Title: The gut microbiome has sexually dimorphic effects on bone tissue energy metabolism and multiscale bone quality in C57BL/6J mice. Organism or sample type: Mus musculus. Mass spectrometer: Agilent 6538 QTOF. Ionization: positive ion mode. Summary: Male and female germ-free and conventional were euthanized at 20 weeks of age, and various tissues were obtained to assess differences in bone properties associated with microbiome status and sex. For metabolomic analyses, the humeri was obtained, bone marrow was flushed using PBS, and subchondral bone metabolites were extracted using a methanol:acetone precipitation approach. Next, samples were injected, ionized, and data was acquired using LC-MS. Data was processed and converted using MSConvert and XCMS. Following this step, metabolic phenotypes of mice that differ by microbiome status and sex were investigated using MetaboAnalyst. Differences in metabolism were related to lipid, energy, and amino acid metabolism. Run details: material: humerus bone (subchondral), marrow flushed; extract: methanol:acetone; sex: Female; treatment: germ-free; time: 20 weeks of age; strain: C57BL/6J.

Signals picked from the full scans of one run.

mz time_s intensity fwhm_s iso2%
160.031 34 3.0e3 39 -
447.894 34 1.7e3 16 -
337.097 34 1.2e3 15 -
387.133 34 8.9e2 12 -
175.030 36 4.5e3 39 -
204.058 36 2.9e3 39 -
104.104 36 2.4e3 38 -
284.326 36 1.6e3 37 -
437.183 36 1.4e3 15 -
315.187 37 2.1e3 34 -
273.160 37 1.9e3 12 -
240.171 37 1.5e3 15 -
245.133 37 1.3e3 15 -
305.154 38 4.9e3 35 -
295.147 38 3.5e3 39 -
162.008 38 2.2e3 16 -
133.980 38 1.8e3 35 -
320.949 38 1.7e3 7 -
198.993 38 1.6e3 11 -
120.078 40 1.6e3 22 -
329.100 40 1.2e3 12 -
499.046 40 9.8e2 10 -
838.834 41 2.1e3 8 -
369.258 41 1.9e3 11 -
106.955 41 1.6e3 12 -
178.154 41 1.3e3 11 -
198.125 42 3.2e3 31 -
217.077 42 2.5e3 39 -
190.039 42 2.2e3 39 -
177.010 42 1.9e3 31 -
163.125 42 1.7e3 11 -
189.010 42 1.5e3 19 -
267.113 42 1.1e3 10 -
217.097 44 6.1e3 7 -
245.095 44 2.7e3 40 -
233.072 44 2.2e3 37 -
203.026 44 1.6e3 31 -
213.144 44 1.6e3 11 -
262.129 45 1.5e3 40 -
708.504 51 3.5e3 7 -
